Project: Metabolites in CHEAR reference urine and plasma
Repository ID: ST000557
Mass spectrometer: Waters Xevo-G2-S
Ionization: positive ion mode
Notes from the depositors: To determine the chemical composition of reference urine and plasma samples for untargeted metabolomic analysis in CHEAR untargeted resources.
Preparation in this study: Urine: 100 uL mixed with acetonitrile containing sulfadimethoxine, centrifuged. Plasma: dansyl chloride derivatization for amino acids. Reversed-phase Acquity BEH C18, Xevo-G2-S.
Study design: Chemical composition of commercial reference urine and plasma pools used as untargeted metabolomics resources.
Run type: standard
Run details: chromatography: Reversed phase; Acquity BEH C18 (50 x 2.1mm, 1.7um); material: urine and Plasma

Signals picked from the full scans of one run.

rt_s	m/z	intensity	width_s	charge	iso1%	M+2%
370	161.093	4.0e2	11	-	-	-
371	257.109	4.0e3	37	-	-	-
371	257.132	7.2e2	7	-	-	-
371	258.116	6.3e2	7	-	-	-
372	212.084	7.7e3	3	-	-	-
372	507.252	3.7e3	6	-	-	-
372	184.090	2.5e3	6	-	-	-
372	143.063	2.3e3	14	-	-	-
372	256.189	4.8e2	5	-	-	-
374	581.211	6.0e2	8	-	-	-
374	581.177	3.4e2	9	-	-	-
376	319.100	3.5e2	5	-	-	-
376	123.053	3.4e2	6	-	-	-
377	303.121	8.3e4	6	1	5	-
377	163.077	7.3e4	8	1	2	-
377	303.344	1.1e4	6	-	-	-
377	118.067	4.5e3	7	1	8	-
377	219.062	7.6e2	7	-	-	-
377	281.155	5.7e2	8	-	-	-
377	326.198	4.2e2	5	-	-	-
377	319.082	4.0e2	7	-	-	-
377	101.061	3.9e2	5	-	-	-
378	105.033	7.6e2	7	-	-	-
378	275.095	5.0e2	6	-	-	-
381	360.062	3.3e2	11	-	-	-
382	337.097	1.5e3	6	-	-	-
382	338.111	4.8e2	6	-	-	-
384	198.184	1.2e3	5	-	-	-
384	437.197	5.1e2	3	-	-	-
385	200.202	6.1e2	7	-	-	-
385	275.089	4.7e2	8	-	-	-
386	300.208	3.8e4	5	-	-	-
387	149.055	1.3e3	5	-	-	-
387	301.228	1.1e3	5	-	-	-
388	221.021	3.9e2	7	-	-	-
388	219.049	3.8e2	9	-	-	-
391	339.131	6.2e3	5	-	-	-
391	615.191	1.1e3	6	-	-	-
392	337.104	1.5e6	6	1	5	1
392	149.060	1.0e6	7	1	5	-
392	337.340	8.9e5	5	1	0	-
392	149.218	5.5e5	6	1	1	-
392	337.574	4.8e5	5	-	-	-
392	338.006	3.4e5	4	-	-	-
392	337.524	2.8e5	4	-	-	-
392	149.374	2.8e5	5	-	-	-
392	337.782	2.6e5	4	-	-	-
392	338.258	1.7e5	4	-	-	-
392	118.066	1.7e5	5	1	2	-
392	337.762	1.7e5	4	-	-	-
392	149.162	1.6e5	5	-	-	-
392	149.498	1.4e5	4	-	-	-
392	149.341	1.3e5	4	-	-	-
392	337.809	1.3e5	4	-	-	-
392	149.657	1.1e5	4	-	-	-
392	149.530	8.5e4	4	-	-	-
392	338.496	7.1e4	4	-	-	-
392	149.813	5.9e4	4	-	-	-
392	118.206	3.8e4	4	-	-	-
392	149.969	1.6e4	4	-	-	-
392	123.046	1.1e4	5	-	-	-
392	105.035	7.4e3	5	1	6	-
392	340.111	1.2e3	4	-	-	-
392	79.057	3.9e2	4	-	-	-
393	353.080	1.4e4	6	1	9	3
393	381.135	1.5e3	8	-	-	-
393	651.541	6.3e2	7	-	-	-
393	615.163	5.2e2	9	-	-	-
393	340.123	3.9e2	7	-	-	-
393	77.041	3.3e2	6	-	-	-
394	651.222	1.9e4	8	1	21	4
394	652.200	2.1e3	9	-	-	-
394	615.205	8.2e2	8	-	-	-
394	651.553	8.2e2	8	-	-	-
395	392.236	1.3e3	3	-	-	-
395	332.130	4.0e2	12	-	-	-
395	653.192	3.3e2	10	-	-	-
396	316.143	6.3e2	8	-	-	-
396	360.180	4.0e2	11	-	-	-
396	652.281	3.3e2	11	-	-	-
396	333.157	3.3e2	9	-	-	-
397	315.127	7.6e3	14	-	-	-
397	332.146	1.4e3	12	-	-	-
397	270.203	9.3e2	8	-	-	-
397	258.117	4.5e2	16	-	-	-
397	338.055	4.2e2	7	-	-	-
397	616.173	4.1e2	14	-	-	-
398	315.123	8.2e3	12	-	-	-
398	143.062	1.0e3	11	-	-	-
398	323.163	5.5e2	4	-	-	-
399	257.110	3.0e3	23	-	-	-
399	332.160	1.4e3	9	-	-	-
399	615.226	6.5e2	13	-	-	-
400	143.071	5.3e2	9	-	-	-
401	360.063	3.4e2	8	-	-	-
402	224.130	1.2e3	7	-	-	-
402	616.198	4.8e2	12	-	-	-
402	219.057	3.7e2	7	-	-	-
403	123.049	7.4e2	11	-	-	-
403	316.129	7.0e2	14	-	-	-
404	365.137	5.0e2	7	-	-	-
405	314.224	3.8e2	6	-	-	-
406	615.172	6.7e2	20	-	-	-
406	118.091	4.1e2	20	-	-	-
407	282.196	5.8e3	5	-	-	-
407	194.125	3.5e2	14	-	-	-
409	143.060	7.7e2	10	-	-	-
409	615.217	5.9e2	6	-	-	-
409	616.210	4.3e2	8	-	-	-
409	221.023	3.6e2	6	-	-	-
410	353.102	5.8e2	7	-	-	-
410	343.216	3.6e2	9	-	-	-
411	303.235	1.2e3	4	-	-	-
411	332.143	7.8e2	9	-	-	-
412	301.087	7.2e2	11	-	-	-
412	303.124	4.3e2	18	-	-	-
414	353.085	1.3e3	11	1	19	-
414	652.201	4.6e2	9	-	-	-
414	303.113	3.8e2	10	-	-	-
416	219.064	4.4e2	11	-	-	-
417	163.077	1.1e5	4	-	-	-
417	366.138	2.7e4	4	-	-	-
417	679.267	2.5e3	7	1	30	-
417	679.296	6.3e2	8	-	-	-
417	680.227	6.2e2	4	-	-	-
418	219.058	5.9e2	16	-	-	-
418	194.117	3.4e2	20	-	-	-
419	295.071	9.1e4	4	1	8	-
419	284.213	5.5e4	9	1	8	-
419	295.292	1.6e4	4	-	-	-
419	284.429	4.8e3	4	-	-	-
419	339.113	7.8e2	7	-	-	-
419	613.101	3.7e2	6	-	-	-
419	615.154	3.4e2	11	-	-	-
420	285.215	4.6e3	7	-	-	-
420	143.062	1.0e3	24	-	-	-
420	376.264	5.7e2	4	-	-	-
420	652.221	4.1e2	4	-	-	-
420	654.062	3.6e2	5	-	-	-
420	303.108	3.5e2	4	-	-	-
421	342.219	1.1e3	4	-	-	-
421	398.024	7.1e2	7	-	-	-
421	343.227	3.9e2	7	-	-	-
422	344.157	7.4e2	4	-	-	-
422	285.236	6.6e2	9	-	-	-
422	680.244	5.7e2	6	-	-	-
422	643.197	5.5e2	16	-	-	-
423	707.333	6.9e3	6	-	-	-
423	91.058	4.8e2	11	-	-	-
424	365.135	8.4e5	8	-	-	-
424	365.381	4.5e5	7	-	-	-
424	365.624	2.2e5	7	-	-	-
424	366.134	1.9e5	7	-	-	-
424	366.317	1.2e5	6	-	-	-
424	366.071	1.1e5	6	-	-	-
424	365.574	1.1e5	7	-	-	-
424	365.841	9.7e4	5	-	-	-
424	366.566	7.6e4	5	-	-	-
424	365.820	6.4e4	7	-	-	-
424	365.869	5.1e4	6	-	-	-
424	366.377	3.8e4	6	-	-	-
424	366.811	3.6e4	5	-	-	-
424	367.055	8.5e3	5	-	-	-
424	367.142	4.0e3	8	-	-	-
424	709.330	8.0e2	9	-	-	-
424	144.067	5.1e2	11	-	-	-
424	383.096	4.5e2	5	-	-	-
425	163.076	5.8e5	8	1	5	-
425	163.241	2.9e5	8	1	0	-
425	118.066	2.3e5	6	1	2	-
425	163.405	1.0e5	6	-	-	-
425	118.206	7.0e4	6	-	-	-
425	163.534	2.3e4	6	-	-	-
425	123.046	2.1e4	7	1	3	-
425	105.035	2.0e4	7	1	4	-
425	163.700	1.3e4	6	-	-	-
425	381.361	8.5e2	7	-	-	-
425	643.249	7.9e2	12	-	-	-
425	709.345	5.3e2	7	-	-	-
425	644.213	4.9e2	9	-	-	-
425	77.039	3.8e2	8	-	-	-
425	344.174	3.6e2	7	-	-	-
426	707.283	9.2e4	7	1	41	5
426	365.335	3.9e4	7	-	-	-
426	381.111	2.6e4	6	1	11	3
426	707.624	7.8e3	6	-	-	-
426	163.863	3.9e3	6	-	-	-
426	360.177	9.2e2	11	-	-	-
426	91.054	5.3e2	11	-	-	-
426	77.042	5.1e2	7	-	-	-
426	79.056	4.5e2	8	-	-	-
427	343.156	6.1e3	16	-	-	-
427	679.282	1.3e3	3	-	-	-
428	643.223	1.6e3	18	-	-	-
428	644.235	5.6e2	10	-	-	-
428	643.265	3.3e2	12	1	46	-
429	257.108	2.1e5	4	1	17	-
429	257.315	6.1e4	5	-	-	-
429	679.261	2.4e3	11	-	-	-
429	360.045	7.1e2	4	-	-	-
